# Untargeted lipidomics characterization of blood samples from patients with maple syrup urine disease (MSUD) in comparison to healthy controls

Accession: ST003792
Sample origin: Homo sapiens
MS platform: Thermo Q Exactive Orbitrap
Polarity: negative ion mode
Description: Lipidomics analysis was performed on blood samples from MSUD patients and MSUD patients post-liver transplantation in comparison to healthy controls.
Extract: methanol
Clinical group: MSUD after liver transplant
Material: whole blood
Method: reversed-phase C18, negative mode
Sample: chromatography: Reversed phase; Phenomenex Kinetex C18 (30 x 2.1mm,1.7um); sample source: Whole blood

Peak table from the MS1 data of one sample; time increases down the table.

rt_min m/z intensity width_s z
1.81 594.342 1.9e4 2 -
1.81 171.946 1.0e4 28 -
1.82 546.284 5.4e4 2 1
1.82 452.279 3.7e4 2 -
1.82 694.358 3.4e4 3 -
1.82 270.216 2.0e4 56 -
1.82 226.122 7.8e3 2 -
1.82 217.071 7.7e3 6 -
1.83 600.331 6.7e4 3 1
1.83 323.259 3.7e4 3 -
1.83 583.187 2.3e4 3 -
1.83 221.121 1.0e4 33 -
1.84 576.331 5.9e4 4 1
1.84 507.273 3.1e4 2 -
1.84 523.365 3.1e4 4 1
1.84 142.924 2.1e4 58 -
1.84 557.333 1.9e4 8 -
1.84 355.286 9.7e3 15 -
1.84 264.952 9.4e3 5 -
1.84 229.181 6.6e3 10 -
1.84 186.121 5.5e3 5 -
1.85 456.333 3.6e4 3 -
1.85 389.180 8.5e3 5 -
1.85 271.155 7.6e3 3 -
1.85 285.171 7.3e3 4 -
1.85 130.040 6.5e3 3 -
1.85 424.247 6.5e4 2 1
1.85 608.357 2.2e4 2 -
1.85 467.196 1.9e4 4 -
1.85 399.275 9.0e3 6 -
1.85 176.082 8.1e3 11 -
1.85 810.529 7.8e3 13 -
1.86 498.263 1.7e5 2 1
1.86 407.187 5.4e4 6 1
1.86 611.037 5.1e4 2 -
1.86 183.012 5.0e4 6 -
1.86 147.790 3.9e4 5 -
1.86 410.162 2.6e4 6 -
1.86 367.216 2.3e4 5 -
1.86 722.388 1.3e4 3 -
1.86 423.162 1.3e4 5 -
1.86 720.373 1.2e4 2 -
1.86 604.363 9.7e3 2 -
1.86 195.102 8.2e3 11 -
1.86 160.060 8.1e3 6 -
1.86 338.188 7.3e3 6 -
1.86 146.874 7.1e3 3 -
1.87 250.145 4.0e4 4 -
1.87 474.263 3.7e4 4 -
1.87 305.216 2.6e4 9 -
1.87 621.305 2.0e4 4 -
1.87 299.223 1.4e4 21 -
1.87 572.337 1.2e4 2 -
1.87 143.020 1.0e4 76 -
1.87 143.914 1.0e4 33 -
1.87 315.145 7.9e3 6 -
1.87 299.250 6.5e3 4 -
1.87 271.192 6.1e3 5 -
1.88 200.858 1.9e4 39 -
1.88 552.295 1.4e4 2 -
1.88 316.890 1.1e4 25 -
1.88 257.212 6.4e3 6 -
1.89 496.268 7.4e4 3 1
1.89 571.289 6.9e4 3 1
1.89 347.259 2.3e4 3 -
1.89 214.189 1.9e4 44 -
1.89 154.061 7.8e3 5 -
1.89 282.244 7.7e3 10 -
1.90 452.279 5.8e4 3 -
1.90 624.316 3.5e4 3 -
1.90 566.310 2.4e4 2 -
1.90 143.990 7.1e3 7 -
1.90 277.145 6.9e3 8 -
1.90 462.261 3.8e4 4 1
1.90 734.389 1.0e4 2 -
1.90 240.059 9.1e3 8 -
1.92 275.202 9.2e4 3 1
1.92 521.349 3.8e4 3 1
1.92 404.198 9.2e3 4 -
1.92 221.154 8.8e3 4 -
1.92 297.135 8.4e3 12 -
1.92 437.327 7.0e3 4 -
1.92 570.342 9.0e4 3 1
1.92 392.257 4.5e4 7 1
1.92 415.270 9.9e3 14 -
1.92 177.091 8.5e3 4 -
1.92 447.134 7.9e3 10 -
1.92 157.993 6.9e3 4 -
1.93 638.332 8.7e4 4 1
1.93 465.359 2.1e4 19 -
1.93 459.252 1.1e4 2 -
1.94 572.300 4.6e4 3 1
1.94 403.195 3.2e4 6 -
1.94 597.282 1.4e4 11 -
1.95 332.174 1.4e4 6 -
1.95 572.351 9.3e3 5 -
1.95 249.150 8.5e3 3 -
1.95 337.206 1.2e5 4 1
1.95 597.305 7.3e4 2 1
1.95 450.263 5.7e4 4 1
1.95 506.349 4.9e4 2 1
1.95 515.681 2.2e4 3 -
1.95 625.053 1.9e4 2 -
1.95 255.246 1.3e4 7 -
1.95 468.273 1.2e4 3 -
1.95 941.457 1.2e4 2 -
1.95 520.349 1.0e4 2 -
1.95 195.102 7.4e3 3 -
1.95 134.864 7.2e3 3 -
1.96 422.328 9.3e4 3 1
1.96 438.359 6.8e4 3 1
1.96 158.117 2.0e4 2 -
1.96 468.333 1.6e4 2 -
1.96 592.326 1.4e4 3 -
1.96 202.108 1.3e4 3 -
1.96 209.491 9.1e3 2 -
1.96 179.070 7.7e3 4 -
1.97 251.202 9.0e4 4 1
1.97 593.026 1.6e4 2 -
1.97 182.118 8.4e3 13 -
1.98 525.380 9.6e4 7 1
1.98 409.236 9.3e4 3 1
1.98 307.195 6.0e4 5 -
1.98 429.286 5.4e4 7 1
1.98 285.244 1.7e4 6 -
1.98 652.347 1.2e4 4 -
1.98 163.075 1.2e4 13 -
1.98 416.374 9.0e3 2 -
1.99 478.295 2.4e4 3 -
1.99 623.037 1.5e4 3 -
1.99 517.390 1.4e4 5 -
1.99 135.893 7.7e3 6 -
2.00 415.263 3.9e4 3 -
2.00 325.275 2.7e4 4 -
2.00 424.177 1.7e4 5 -
2.00 161.934 1.5e4 39 -
2.00 449.327 1.5e4 8 -
2.01 381.232 8.6e4 3 1
2.01 421.203 4.9e4 4 -
2.01 358.242 4.4e4 5 1
2.01 136.057 4.3e4 4 -
2.01 613.033 2.9e4 2 -
2.01 528.309 2.9e4 3 -
2.01 588.331 2.3e4 3 -
2.01 589.285 1.8e4 7 -
2.01 323.259 1.7e4 4 -
2.01 684.350 1.3e4 3 -
2.01 593.287 1.2e4 5 -
2.01 373.045 1.2e4 6 -
2.01 137.023 1.0e4 43 -
2.01 241.119 9.7e3 8 -
2.01 279.163 9.4e3 3 -
2.01 275.114 9.1e3 5 -
2.01 317.161 8.6e3 4 -
2.02 504.309 1.6e5 3 1
2.02 564.331 9.6e4 3 1
2.02 660.350 5.6e4 3 1
2.02 580.326 2.6e4 2 -
2.02 650.404 2.3e4 2 -
2.02 858.534 2.2e4 2 -
2.02 369.301 2.2e4 7 -
2.02 406.273 1.8e4 4 -
2.02 608.357 1.2e4 5 -
2.02 467.338 1.2e4 3 -
2.02 1231.337 9.5e3 4 -
2.02 598.289 8.7e3 7 -
2.02 141.054 6.9e3 7 -
2.03 149.008 1.3e5 4 -
2.03 509.288 4.4e4 3 -
2.03 666.363 4.2e4 3 -
2.03 166.039 3.0e4 4 -
2.03 329.249 2.3e4 5 -
2.03 311.259 1.7e4 19 -
2.03 590.291 1.5e4 9 -
2.03 606.282 1.2e4 4 -
2.03 150.008 1.2e4 3 -
2.03 151.005 1.0e4 2 -
2.03 197.081 9.1e3 33 -
2.03 207.012 8.2e3 14 -
2.03 331.140 7.9e3 7 -
2.03 425.258 4.9e4 3 -
2.03 438.262 3.3e4 3 -
2.03 925.462 2.5e4 2 1
2.03 548.299 2.0e4 3 -
2.03 582.796 1.9e4 3 -
2.03 141.018 1.2e4 5 -
2.03 186.157 9.0e3 46 -
2.04 435.252 5.4e4 5 -
2.04 581.287 5.1e4 7 2
2.04 313.239 4.8e4 5 -
2.04 469.284 3.3e4 3 -
2.04 582.281 2.8e4 4 -
2.04 513.310 2.1e4 3 -
2.04 367.232 1.4e4 14 -
2.04 393.172 9.2e3 6 -
2.04 329.234 9.2e3 5 -
2.04 299.006 9.0e3 20 -
2.05 523.021 1.9e4 2 -
2.05 1135.623 1.7e4 3 -
2.05 594.294 1.6e4 8 -
2.06 558.282 2.0e4 4 -
2.06 450.359 1.4e4 3 -
2.06 240.059 8.2e3 4 -
2.07 305.249 1.2e5 3 1
2.07 508.364 5.8e4 3 1
2.07 628.362 5.5e4 3 1
2.07 528.273 4.2e4 2 -
2.07 441.279 3.3e4 2 -
2.07 299.202 2.5e4 9 -
2.07 953.492 2.0e4 3 -
2.07 394.273 1.5e4 7 -
2.07 951.477 1.1e4 3 -
2.07 648.352 9.5e3 5 -
2.07 171.077 7.6e3 3 -
2.07 347.003 6.9e3 3 -
2.08 398.328 9.1e4 3 1
2.08 414.359 8.8e4 3 1
2.08 664.420 8.3e4 3 1
2.08 239.201 5.2e4 8 1
2.08 384.258 3.5e4 4 1
2.08 339.290 3.2e4 12 -
2.08 540.352 3.2e4 2 -
2.08 573.141 2.7e4 2 -
2.08 354.338 2.3e4 2 -
2.08 680.379 1.8e4 3 -
2.08 172.105 1.7e4 71 -
2.08 220.996 1.3e4 45 -
2.08 431.302 1.2e4 6 -
2.08 255.215 9.7e3 2 -
2.08 270.168 9.3e3 21 -
2.08 283.155 8.2e3 3 -
2.08 126.055 7.2e3 2 -
2.09 415.322 7.3e4 2 1
2.09 309.205 6.0e4 3 -
2.09 255.219 2.8e4 6 -
2.09 315.254 2.6e4 4 -
2.09 255.247 2.0e4 8 -
2.09 669.296 1.8e4 5 -
2.09 511.400 1.4e4 5 -
2.09 337.237 1.3e4 2 -
2.09 182.118 1.0e4 8 -
2.09 195.102 8.9e3 7 -
2.09 468.289 8.5e3 3 -
2.10 1093.614 1.6e5 3 1
2.10 351.221 4.3e4 3 -
2.10 393.241 2.7e4 2 -
2.10 395.257 2.7e4 2 -
2.10 391.286 1.9e4 2 -
2.10 363.221 1.5e4 2 -
2.10 311.296 1.3e4 53 -
2.10 595.302 1.2e4 4 -
2.10 489.359 1.0e4 2 -
2.10 243.087 9.8e3 18 -
2.10 267.197 9.7e3 42 -
2.10 411.312 9.5e3 6 -
2.10 259.155 7.4e3 3 -
2.10 582.295 2.3e4 8 -
2.10 213.499 1.5e4 2 -
2.10 330.292 9.3e3 2 -
2.10 522.238 9.2e3 8 -
2.11 321.211 1.2e5 3 1
2.11 585.364 5.8e4 6 1
2.11 146.965 5.4e4 70 -
2.11 359.220 4.3e4 3 -
2.11 568.981 3.0e4 3 -
2.11 629.003 2.7e4 2 -
2.12 457.365 3.4e4 4 -
2.13 353.216 8.5e4 3 -
2.13 530.325 1.8e4 2 -
2.13 181.086 1.4e4 69 -
2.13 175.060 9.8e3 4 -
2.14 556.327 8.1e4 3 -
2.14 203.092 7.0e4 5 -
2.14 157.086 6.6e4 126 -
2.14 443.301 6.1e4 10 -
2.14 696.357 5.7e4 2 -
2.14 652.324 5.4e4 3 -
2.14 409.236 4.1e4 5 -
2.14 584.356 4.0e4 3 -
2.14 138.587 3.6e4 3 -
2.14 395.247 3.6e4 3 -
2.14 265.217 2.5e4 5 -
2.14 612.261 2.5e4 3 -
2.14 431.227 2.3e4 9 -
2.14 930.499 2.2e4 6 -
2.14 1109.493 2.1e4 3 1
2.14 247.082 1.7e4 5 -
2.14 215.165 1.6e4 27 -
2.14 155.107 1.5e4 19 -
2.14 255.087 1.4e4 10 -
2.14 275.114 1.2e4 9 -
2.14 217.071 1.2e4 7 -
2.14 551.032 1.1e4 15 -
2.14 341.109 1.0e4 45 -
2.14 168.066 1.0e4 8 -
2.14 201.149 8.9e3 11 -
2.15 440.374 1.2e5 3 1
2.15 979.697 1.1e5 3 -
2.15 1019.632 8.9e4 2 -
2.15 530.302 7.9e4 3 -
2.15 145.049 5.4e4 6 -
2.15 670.395 4.8e4 3 -
2.15 301.166 4.8e4 3 -
2.15 380.353 4.2e4 2 -
2.15 566.368 4.0e4 3 -
2.15 381.247 2.0e4 6 -
2.15 757.511 1.8e4 3 -
2.15 315.145 1.7e4 14 -
2.15 710.390 1.6e4 3 -
2.15 666.362 1.6e4 4 -
2.15 309.280 1.6e4 42 -
2.15 202.108 1.6e4 7 -
2.15 245.139 1.4e4 15 -
2.15 189.076 1.3e4 10 -
2.15 161.081 1.3e4 18 -
2.15 203.055 1.3e4 12 -
2.15 195.138 1.1e4 31 -
2.15 259.082 9.6e3 4 -
2.15 170.118 9.6e3 4 -
2.16 546.281 6.5e4 3 -
2.16 729.384 4.7e4 3 -
2.16 158.118 3.0e4 4 -
2.16 358.296 1.6e4 3 -
2.16 463.343 1.4e4 29 -
2.16 327.290 1.0e4 4 -
2.17 640.347 1.4e5 3 1
2.17 608.321 1.1e5 3 1
2.17 460.283 8.3e4 3 1
2.17 947.611 4.7e4 3 -
2.17 594.342 4.3e4 3 -
2.17 1279.997 4.2e4 3 -
2.17 331.264 2.6e4 7 -
2.17 242.176 2.2e4 39 -
2.17 383.317 1.9e4 5 -
2.17 264.161 1.8e4 11 -
2.17 219.051 1.1e4 54 -
2.18 534.282 7.9e4 3 -
2.18 536.300 5.3e4 3 -
2.18 652.383 4.5e4 4 1
2.18 568.326 4.3e4 3 -
2.18 638.368 3.0e4 4 -
2.18 668.379 2.0e4 3 -
2.18 444.305 2.0e4 9 -
2.18 255.246 1.3e4 7 -
2.18 299.223 1.3e4 2 -
2.20 670.038 1.2e5 3 -
2.20 467.374 1.2e5 4 1
2.20 489.278 7.5e4 2 -
2.20 582.341 6.1e4 4 1
2.20 335.220 3.9e4 3 -
2.20 393.301 3.2e4 2 -
2.20 202.029 2.9e4 11 -
2.20 1077.578 1.6e4 2 -
2.20 706.393 1.4e4 3 -
2.20 343.213 1.2e4 34 -
2.20 289.129 1.1e4 30 -
2.20 163.075 9.7e3 4 -
2.21 506.325 1.4e5 3 1
2.21 566.347 6.9e4 4 1
2.21 662.366 5.6e4 3 -
2.21 520.385 2.5e4 3 -
2.21 342.247 1.6e4 3 -
2.21 634.373 1.6e4 6 -
2.21 1146.712 1.6e4 3 -
2.21 912.488 1.1e4 6 -
2.21 550.315 1.0e5 3 1
2.21 682.394 1.0e5 2 1
2.21 537.416 6.7e4 5 1
2.21 804.400 4.9e4 2 -
2.21 472.364 1.7e4 3 -
2.22 307.264 8.5e4 4 1
2.22 630.378 5.9e4 4 -
2.22 598.373 5.3e4 3 -
2.22 510.380 4.6e4 2 1
2.22 914.503 3.2e4 12 -
2.22 311.259 1.8e4 2 -
2.22 551.032 1.1e4 3 -
2.23 613.396 4.7e4 6 1
2.23 564.331 2.0e4 6 -
2.23 270.252 2.0e4 10 -
2.23 648.352 1.5e4 2 -
2.23 562.315 1.4e4 3 -
2.24 437.267 8.4e4 3 -
2.24 560.298 7.2e4 3 -
2.24 696.410 3.0e4 3 -
2.24 361.260 1.8e4 5 -
2.24 636.388 1.1e4 5 -
2.25 466.330 5.7e4 3 1
2.25 726.457 4.1e4 2 1
2.25 608.357 3.8e4 3 -
2.25 496.305 3.4e4 2 -
2.25 610.372 3.4e4 3 -
2.25 622.371 2.8e4 3 -
2.25 725.388 2.5e4 3 1
2.25 239.096 2.1e4 30 -
2.25 664.347 1.6e4 3 -
2.25 674.367 1.3e4 2 -
2.26 445.332 1.3e5 6 1
2.26 386.273 1.0e5 6 -
2.26 581.287 4.1e4 5 1
